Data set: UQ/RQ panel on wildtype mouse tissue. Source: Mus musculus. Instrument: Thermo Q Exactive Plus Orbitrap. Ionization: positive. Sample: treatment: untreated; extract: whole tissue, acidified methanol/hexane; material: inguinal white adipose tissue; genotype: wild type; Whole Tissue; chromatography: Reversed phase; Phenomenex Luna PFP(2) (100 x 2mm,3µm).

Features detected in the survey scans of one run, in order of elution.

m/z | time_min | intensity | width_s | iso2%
646.466 | 4.34 | 2.0e4 | 9 | -
973.734 | 4.34 | 1.8e4 | 6 | -
666.455 | 4.34 | 1.7e4 | 28 | -
693.011 | 4.34 | 1.6e4 | 7 | -
722.495 | 4.35 | 4.3e4 | 10 | -
752.500 | 4.35 | 3.7e4 | 9 | -
721.056 | 4.35 | 3.3e4 | 9 | -
695.443 | 4.35 | 3.1e4 | 5 | -
622.539 | 4.35 | 2.1e4 | 3 | -
878.726 | 4.35 | 1.7e4 | 8 | -
699.407 | 4.35 | 1.6e4 | 4 | -
681.478 | 4.36 | 4.6e4 | 3 | -
630.628 | 4.36 | 3.9e4 | 13 | -
809.570 | 4.36 | 3.5e4 | 4 | -
660.513 | 4.36 | 2.6e4 | 8 | -
843.685 | 4.36 | 2.4e4 | 6 | -
848.633 | 4.36 | 2.1e4 | 18 | -
767.516 | 4.36 | 2.0e4 | 8 | -
804.622 | 4.36 | 1.8e4 | 6 | -
751.059 | 4.36 | 1.5e4 | 13 | -
904.643 | 4.38 | 3.9e4 | 9 | -
698.547 | 4.38 | 2.3e4 | 7 | -
846.606 | 4.38 | 2.1e4 | 10 | -
863.656 | 4.39 | 4.4e4 | 10 | -
775.573 | 4.39 | 3.7e4 | 25 | -
774.577 | 4.39 | 3.7e4 | 20 | -
945.703 | 4.39 | 3.3e4 | 4 | -
626.395 | 4.39 | 3.3e4 | 22 | -
969.722 | 4.39 | 3.1e4 | 10 | -
648.465 | 4.39 | 3.1e4 | 2 | -
649.432 | 4.39 | 2.8e4 | 6 | -
670.432 | 4.39 | 2.5e4 | 12 | -
861.623 | 4.39 | 2.3e4 | 6 | -
805.577 | 4.39 | 2.1e4 | 10 | -
849.621 | 4.39 | 1.8e4 | 7 | -
687.565 | 4.39 | 1.7e4 | 4 | -
628.606 | 4.39 | 1.7e4 | 17 | -
839.682 | 4.40 | 4.8e4 | 9 | -
813.607 | 4.40 | 4.7e4 | 8 | -
916.694 | 4.40 | 4.2e4 | 6 | -
771.617 | 4.40 | 3.4e4 | 4 | -
694.600 | 4.40 | 3.1e4 | 4 | -
899.691 | 4.40 | 3.0e4 | 4 | -
643.539 | 4.40 | 2.8e4 | 10 | -
810.686 | 4.40 | 2.7e4 | 4 | -
853.717 | 4.40 | 2.4e4 | 5 | -
715.577 | 4.40 | 2.4e4 | 8 | -
963.717 | 4.40 | 2.3e4 | 5 | -
689.500 | 4.40 | 2.1e4 | 5 | -
981.724 | 4.40 | 2.1e4 | 12 | -
961.719 | 4.40 | 1.9e4 | 7 | -
757.468 | 4.40 | 1.8e4 | 6 | -
621.547 | 4.40 | 1.7e4 | 10 | -
605.538 | 4.40 | 1.5e4 | 10 | -
842.703 | 4.41 | 3.5e4 | 6 | -
955.729 | 4.41 | 2.8e4 | 10 | -
636.565 | 4.41 | 2.5e4 | 17 | -
703.570 | 4.41 | 2.4e4 | 4 | -
741.582 | 4.41 | 2.3e4 | 2 | -
960.729 | 4.41 | 2.2e4 | 6 | -
622.551 | 4.41 | 1.9e4 | 4 | -
821.598 | 4.41 | 1.9e4 | 4 | -
605.398 | 4.41 | 1.8e4 | 14 | -
708.619 | 4.41 | 1.8e4 | 7 | -
668.614 | 4.41 | 1.5e4 | 10 | -
801.597 | 4.42 | 4.9e4 | 7 | -
638.576 | 4.42 | 3.3e4 | 13 | -
894.176 | 4.42 | 3.0e4 | 6 | -
856.643 | 4.42 | 2.5e4 | 6 | -
605.412 | 4.42 | 2.1e4 | 5 | -
724.634 | 4.42 | 2.0e4 | 6 | -
683.540 | 4.42 | 2.0e4 | 13 | -
923.200 | 4.42 | 1.6e4 | 6 | -
765.509 | 4.42 | 1.6e4 | 9 | -
982.740 | 4.42 | 1.6e4 | 2 | -
844.715 | 4.42 | 1.5e4 | 4 | -
615.497 | 4.43 | 4.8e4 | 4 | -
616.478 | 4.43 | 3.0e4 | 12 | -
803.599 | 4.43 | 2.5e4 | 17 | -
653.464 | 4.43 | 2.3e4 | 17 | -
664.578 | 4.43 | 2.0e4 | 7 | -
965.720 | 4.44 | 3.3e4 | 8 | -
726.470 | 4.44 | 3.0e4 | 9 | -
769.600 | 4.44 | 2.9e4 | 6 | -
978.767 | 4.44 | 2.8e4 | 4 | -
736.632 | 4.44 | 2.7e4 | 9 | -
633.518 | 4.44 | 2.5e4 | 7 | -
666.602 | 4.44 | 2.0e4 | 6 | -
849.604 | 4.44 | 1.6e4 | 6 | -
601.517 | 4.45 | 4.4e4 | 4 | -
965.704 | 4.45 | 4.2e4 | 9 | -
840.685 | 4.45 | 3.6e4 | 4 | -
811.579 | 4.45 | 3.4e4 | 4 | -
961.749 | 4.45 | 3.3e4 | 4 | -
955.711 | 4.45 | 2.8e4 | 3 | -
959.710 | 4.45 | 2.8e4 | 10 | -
780.687 | 4.45 | 2.6e4 | 5 | -
694.456 | 4.45 | 2.4e4 | 4 | -
776.570 | 4.45 | 2.2e4 | 6 | -
712.570 | 4.45 | 2.0e4 | 5 | -
695.462 | 4.45 | 2.0e4 | 3 | -
726.457 | 4.45 | 1.9e4 | 7 | -
703.419 | 4.45 | 1.5e4 | 9 | -
630.475 | 4.46 | 2.2e4 | 4 | -
635.446 | 4.46 | 1.9e4 | 10 | -
888.768 | 4.47 | 4.4e4 | 3 | -
947.677 | 4.47 | 4.1e4 | 10 | -
613.614 | 4.47 | 3.9e4 | 28 | -
838.678 | 4.47 | 3.2e4 | 5 | -
670.416 | 4.47 | 2.8e4 | 11 | -
683.434 | 4.47 | 2.6e4 | 9 | -
944.717 | 4.47 | 2.5e4 | 18 | -
971.740 | 4.47 | 2.4e4 | 4 | -
678.593 | 4.48 | 3.1e4 | 12 | -
608.572 | 4.48 | 3.0e4 | 15 | -
786.585 | 4.48 | 2.8e4 | 9 | -
946.724 | 4.48 | 2.4e4 | 12 | -
977.707 | 4.48 | 1.6e4 | 7 | -
701.542 | 4.49 | 3.9e4 | 23 | -
722.617 | 4.49 | 3.8e4 | 11 | -
819.586 | 4.49 | 2.9e4 | 20 | -
778.680 | 4.49 | 2.6e4 | 6 | -
661.562 | 4.49 | 2.0e4 | 6 | -
704.618 | 4.49 | 1.7e4 | 3 | -
957.709 | 4.50 | 2.8e4 | 4 | -
677.484 | 4.50 | 2.8e4 | 7 | -
747.525 | 4.50 | 1.6e4 | 7 | -
680.610 | 4.51 | 4.8e4 | 13 | -
645.447 | 4.51 | 4.6e4 | 42 | -
714.453 | 4.51 | 3.1e4 | 5 | -
736.663 | 4.51 | 2.8e4 | 14 | -
646.460 | 4.51 | 2.7e4 | 8 | -
821.579 | 4.51 | 2.1e4 | 8 | -
667.538 | 4.51 | 1.8e4 | 7 | -
654.584 | 4.51 | 1.8e4 | 6 | -
750.655 | 4.52 | 4.4e4 | 7 | -
685.565 | 4.52 | 4.4e4 | 6 | -
641.515 | 4.52 | 4.2e4 | 3 | -
816.638 | 4.52 | 4.0e4 | 15 | -
794.693 | 4.52 | 3.9e4 | 11 | -
824.677 | 4.52 | 3.9e4 | 7 | -
749.509 | 4.52 | 3.7e4 | 6 | -
836.601 | 4.52 | 3.5e4 | 4 | -
730.556 | 4.52 | 3.4e4 | 12 | -
780.695 | 4.52 | 3.2e4 | 5 | -
708.631 | 4.52 | 2.8e4 | 8 | -
991.753 | 4.52 | 2.4e4 | 4 | -
669.550 | 4.52 | 2.2e4 | 5 | -
781.593 | 4.52 | 2.0e4 | 6 | -
836.738 | 4.52 | 1.9e4 | 5 | -
609.568 | 4.52 | 1.7e4 | 6 | -
640.594 | 4.52 | 1.6e4 | 4 | -
983.701 | 4.53 | 4.7e4 | 3 | -
950.709 | 4.53 | 4.6e4 | 9 | -
901.664 | 4.53 | 4.4e4 | 23 | -
808.703 | 4.53 | 4.3e4 | 7 | -
863.647 | 4.53 | 4.3e4 | 4 | -
668.530 | 4.53 | 4.2e4 | 6 | -
783.587 | 4.53 | 4.1e4 | 7 | -
970.752 | 4.53 | 3.9e4 | 4 | -
874.780 | 4.53 | 3.9e4 | 14 | -
802.604 | 4.53 | 3.8e4 | 26 | -
966.729 | 4.53 | 3.5e4 | 15 | -
738.654 | 4.53 | 3.4e4 | 9 | -
748.612 | 4.53 | 3.3e4 | 7 | -
902.680 | 4.53 | 3.2e4 | 7 | -
706.623 | 4.53 | 3.0e4 | 5 | -
736.645 | 4.53 | 3.0e4 | 8 | -
820.716 | 4.53 | 2.9e4 | 6 | -
853.715 | 4.53 | 2.9e4 | 7 | -
854.712 | 4.53 | 2.8e4 | 5 | -
810.694 | 4.53 | 2.8e4 | 12 | -
987.739 | 4.53 | 2.6e4 | 5 | -
710.626 | 4.53 | 2.6e4 | 6 | -
992.750 | 4.53 | 2.5e4 | 3 | -
737.513 | 4.53 | 2.5e4 | 9 | -
986.743 | 4.53 | 2.5e4 | 6 | -
862.747 | 4.53 | 2.4e4 | 32 | -
848.625 | 4.53 | 2.0e4 | 4 | -
791.561 | 4.53 | 1.9e4 | 7 | -
930.684 | 4.54 | 4.9e4 | 4 | -
653.465 | 4.54 | 4.9e4 | 4 | -
928.725 | 4.54 | 4.9e4 | 10 | -
715.605 | 4.54 | 4.7e4 | 4 | -
814.643 | 4.54 | 4.6e4 | 14 | -
827.623 | 4.54 | 4.6e4 | 8 | -
826.675 | 4.54 | 4.5e4 | 7 | -
842.687 | 4.54 | 4.4e4 | 6 | -
771.604 | 4.54 | 4.3e4 | 9 | -
879.736 | 4.54 | 4.2e4 | 6 | -
801.620 | 4.54 | 4.1e4 | 4 | -
853.633 | 4.54 | 3.8e4 | 4 | -
774.600 | 4.54 | 3.8e4 | 4 | -
784.612 | 4.54 | 3.7e4 | 6 | -
974.740 | 4.54 | 3.5e4 | 6 | -
828.639 | 4.54 | 3.4e4 | 6 | -
900.778 | 4.54 | 3.4e4 | 6 | -
712.579 | 4.54 | 3.3e4 | 7 | -
761.587 | 4.54 | 3.2e4 | 4 | -
741.618 | 4.54 | 3.0e4 | 3 | -
777.546 | 4.54 | 3.0e4 | 8 | -
731.554 | 4.54 | 2.9e4 | 7 | -
605.557 | 4.54 | 2.7e4 | 9 | -
782.616 | 4.54 | 2.6e4 | 2 | -
845.610 | 4.54 | 2.6e4 | 22 | -
846.731 | 4.54 | 2.6e4 | 2 | -
836.724 | 4.54 | 2.6e4 | 6 | -
751.530 | 4.54 | 2.6e4 | 6 | -
996.800 | 4.54 | 2.1e4 | 6 | -
629.570 | 4.54 | 1.9e4 | 6 | -
980.278 | 4.54 | 1.5e4 | 9 | -
926.717 | 4.55 | 4.6e4 | 12 | -
703.546 | 4.55 | 4.5e4 | 6 | -
773.591 | 4.55 | 4.2e4 | 6 | -
723.499 | 4.55 | 3.8e4 | 13 | -
766.663 | 4.55 | 3.1e4 | 18 | -
733.532 | 4.55 | 2.8e4 | 7 | -
834.711 | 4.55 | 2.5e4 | 7 | -
818.621 | 4.55 | 2.4e4 | 7 | -
664.590 | 4.55 | 2.3e4 | 4 | -
697.480 | 4.55 | 2.2e4 | 3 | -
765.667 | 4.55 | 2.1e4 | 9 | -
625.598 | 4.55 | 2.0e4 | 8 | -
641.468 | 4.55 | 2.0e4 | 3 | -
994.771 | 4.55 | 1.7e4 | 13 | -
668.631 | 4.55 | 1.5e4 | 7 | -
778.687 | 4.56 | 3.4e4 | 4 | -
812.643 | 4.56 | 3.3e4 | 7 | -
696.469 | 4.56 | 2.9e4 | 4 | -
751.649 | 4.56 | 2.4e4 | 9 | -
978.785 | 4.56 | 2.4e4 | 4 | -
650.606 | 4.56 | 1.9e4 | 6 | -
764.677 | 4.57 | 3.9e4 | 13 | -
706.637 | 4.57 | 3.8e4 | 4 | -
729.419 | 4.57 | 3.2e4 | 3 | -
670.562 | 4.58 | 2.0e4 | 11 | -
623.380 | 4.58 | 1.9e4 | 4 | -
732.643 | 4.58 | 1.8e4 | 4 | -
671.579 | 4.58 | 1.5e4 | 10 | -
662.602 | 4.60 | 4.3e4 | 5 | -
725.630 | 4.60 | 2.0e4 | 6 | -
675.512 | 4.61 | 3.5e4 | 4 | -
780.657 | 4.61 | 3.0e4 | 3 | -
608.966 | 4.61 | 2.1e4 | 2 | -
811.599 | 4.62 | 4.7e4 | 7 | -
801.602 | 4.62 | 4.6e4 | 6 | -
717.517 | 4.62 | 3.1e4 | 6 | -
688.608 | 4.62 | 2.5e4 | 5 | -
790.678 | 4.62 | 2.4e4 | 6 | -
631.567 | 4.62 | 1.6e4 | 5 | -
661.438 | 4.62 | 1.5e4 | 9 | -
799.601 | 4.63 | 4.7e4 | 3 | -
783.617 | 4.63 | 4.5e4 | 7 | -
890.694 | 4.63 | 4.5e4 | 7 | -
791.563 | 4.63 | 4.2e4 | 2 | -
843.692 | 4.63 | 4.1e4 | 20 | -
620.539 | 4.63 | 4.1e4 | 2 | -
817.597 | 4.63 | 4.0e4 | 12 | -
788.616 | 4.63 | 3.8e4 | 6 | -
647.990 | 4.63 | 3.7e4 | 2 | -
610.541 | 4.63 | 3.6e4 | 2 | -
831.621 | 4.63 | 3.4e4 | 3 | -
844.694 | 4.63 | 3.1e4 | 7 | -
677.463 | 4.63 | 2.8e4 | 4 | -
932.238 | 4.63 | 2.8e4 | 2 | -
743.527 | 4.63 | 2.8e4 | 5 | -
803.595 | 4.63 | 2.6e4 | 5 | -
802.645 | 4.63 | 2.6e4 | 6 | -
745.527 | 4.63 | 2.4e4 | 3 | -
670.430 | 4.63 | 2.3e4 | 4 | -
974.716 | 4.63 | 2.2e4 | 9 | -
822.712 | 4.64 | 4.5e4 | 9 | -
733.549 | 4.64 | 4.1e4 | 4 | -
728.596 | 4.64 | 3.7e4 | 5 | -
797.568 | 4.64 | 3.3e4 | 8 | -
888.744 | 4.64 | 3.3e4 | 8 | -
789.593 | 4.64 | 3.3e4 | 5 | -
759.562 | 4.64 | 3.2e4 | 18 | -
720.641 | 4.64 | 3.0e4 | 5 | -
616.589 | 4.64 | 2.6e4 | 4 | -
798.653 | 4.64 | 2.5e4 | 6 | -
987.723 | 4.64 | 2.4e4 | 6 | 81
982.739 | 4.64 | 2.4e4 | 9 | -
805.573 | 4.64 | 2.2e4 | 3 | -
768.633 | 4.64 | 2.2e4 | 5 | -
992.739 | 4.64 | 2.1e4 | 6 | -
744.599 | 4.64 | 2.0e4 | 4 | -
817.469 | 4.64 | 1.9e4 | 6 | -
630.617 | 4.65 | 2.6e4 | 4 | -
771.622 | 4.65 | 2.4e4 | 7 | -
799.584 | 4.66 | 4.5e4 | 5 | -
644.588 | 4.66 | 4.1e4 | 4 | -
629.567 | 4.66 | 3.3e4 | 6 | -
651.546 | 4.66 | 3.2e4 | 5 | -
650.534 | 4.66 | 2.9e4 | 2 | -
600.469 | 4.66 | 2.5e4 | 8 | -
813.641 | 4.67 | 4.6e4 | 10 | -
950.715 | 4.67 | 4.4e4 | 6 | -
729.407 | 4.67 | 4.1e4 | 9 | -
791.550 | 4.67 | 3.8e4 | 6 | -
717.403 | 4.67 | 3.8e4 | 3 | -
621.434 | 4.67 | 3.4e4 | 12 | -
804.678 | 4.67 | 3.3e4 | 6 | -
670.419 | 4.67 | 2.8e4 | 6 | -
616.465 | 4.67 | 2.6e4 | 5 | -
836.721 | 4.67 | 2.6e4 | 6 | -
716.555 | 4.67 | 2.3e4 | 10 | -
862.613 | 4.69 | 3.5e4 | 4 | -
649.437 | 4.69 | 3.4e4 | 9 | -
779.562 | 4.69 | 2.7e4 | 7 | -
677.614 | 4.69 | 2.4e4 | 6 | -
989.733 | 4.69 | 2.0e4 | 7 | -
663.756 | 4.70 | 4.6e4 | 4 | -
753.954 | 4.70 | 4.6e4 | 2 | -
776.551 | 4.70 | 4.5e4 | 6 | -
765.377 | 4.70 | 3.7e4 | 2 | -
791.540 | 4.70 | 3.6e4 | 7 | -
810.564 | 4.70 | 3.4e4 | 5 | -
811.349 | 4.70 | 2.5e4 | 3 | -
780.567 | 4.70 | 2.4e4 | 4 | -
681.725 | 4.70 | 2.3e4 | 2 | -
662.452 | 4.70 | 2.1e4 | 4 | -
850.379 | 4.70 | 1.7e4 | 3 | -
838.591 | 4.71 | 4.6e4 | 4 | -
721.502 | 4.71 | 4.1e4 | 5 | -
980.806 | 4.71 | 3.6e4 | 9 | -
964.705 | 4.71 | 2.9e4 | 9 | -
605.409 | 4.71 | 2.2e4 | 16 | -
782.630 | 4.71 | 2.0e4 | 3 | -
784.560 | 4.71 | 2.0e4 | 4 | -
824.392 | 4.71 | 2.0e4 | 2 | -
745.539 | 4.71 | 1.9e4 | 5 | -
734.654 | 4.72 | 4.3e4 | 5 | -
796.540 | 4.72 | 2.7e4 | 9 | -
781.596 | 4.74 | 3.7e4 | 2 | -
807.598 | 4.74 | 2.8e4 | 8 | -
983.730 | 4.75 | 4.7e4 | 6 | -
964.721 | 4.75 | 3.1e4 | 7 | -
973.709 | 4.75 | 2.8e4 | 7 | -
980.786 | 4.75 | 2.6e4 | 7 | -
635.452 | 4.75 | 2.0e4 | 8 | -
761.580 | 4.76 | 4.2e4 | 7 | -
658.604 | 4.76 | 4.0e4 | 5 | -
605.519 | 4.76 | 3.8e4 | 4 | -
756.630 | 4.76 | 3.7e4 | 4 | -
877.622 | 4.76 | 3.5e4 | 6 | -
624.603 | 4.76 | 2.9e4 | 9 | -
623.990 | 4.76 | 2.6e4 | 3 | -
636.997 | 4.76 | 2.5e4 | 4 | -
614.485 | 4.76 | 2.5e4 | 9 | -
752.642 | 4.76 | 2.1e4 | 15 | -
792.702 | 4.76 | 1.8e4 | 3 | -
990.732 | 4.76 | 1.5e4 | 10 | -
963.701 | 4.77 | 3.9e4 | 12 | -
754.613 | 4.77 | 3.8e4 | 2 | -
659.518 | 4.77 | 3.8e4 | 10 | -
845.618 | 4.77 | 3.2e4 | 10 | -
724.613 | 4.77 | 3.1e4 | 5 | -
948.684 | 4.77 | 2.9e4 | 2 | -
982.698 | 4.77 | 2.4e4 | 3 | -
776.660 | 4.77 | 2.2e4 | 4 | -
749.669 | 4.77 | 2.0e4 | 4 | -
722.658 | 4.77 | 1.8e4 | 4 | -
650.008 | 4.77 | 1.5e4 | 2 | -
946.767 | 4.78 | 3.8e4 | 8 | -
796.662 | 4.78 | 3.7e4 | 7 | -
621.441 | 4.78 | 3.5e4 | 7 | -
675.504 | 4.78 | 3.5e4 | 7 | -
986.776 | 4.78 | 3.4e4 | 6 | -
807.583 | 4.78 | 3.3e4 | 3 | -
980.280 | 4.78 | 3.3e4 | 35 | -
781.582 | 4.78 | 3.3e4 | 3 | -
771.643 | 4.78 | 3.2e4 | 5 | -
845.604 | 4.78 | 3.2e4 | 8 | -
757.616 | 4.78 | 3.1e4 | 4 | -
617.516 | 4.78 | 3.0e4 | 4 | -
981.677 | 4.78 | 3.0e4 | 7 | -
991.731 | 4.78 | 2.5e4 | 10 | -
750.640 | 4.78 | 2.5e4 | 3 | -
974.745 | 4.78 | 2.2e4 | 6 | -
689.541 | 4.78 | 2.2e4 | 5 | -
660.504 | 4.78 | 2.1e4 | 5 | -
643.532 | 4.78 | 2.1e4 | 4 | -
609.594 | 4.78 | 2.0e4 | 7 | -
686.547 | 4.78 | 1.9e4 | 9 | -
704.028 | 4.78 | 1.6e4 | 4 | -
783.613 | 4.79 | 4.9e4 | 8 | -
804.680 | 4.79 | 4.8e4 | 13 | -
703.536 | 4.79 | 4.0e4 | 6 | -
748.684 | 4.79 | 3.9e4 | 6 | -
653.565 | 4.79 | 3.6e4 | 4 | -
816.679 | 4.79 | 3.5e4 | 14 | -
803.643 | 4.79 | 3.5e4 | 6 | -
690.525 | 4.79 | 3.4e4 | 4 | -
778.669 | 4.79 | 3.1e4 | 13 | -
989.714 | 4.79 | 2.5e4 | 6 | -
656.490 | 4.79 | 2.4e4 | 7 | -
668.620 | 4.79 | 2.1e4 | 5 | -
631.577 | 4.79 | 1.8e4 | 7 | -
988.761 | 4.79 | 1.6e4 | 4 | -
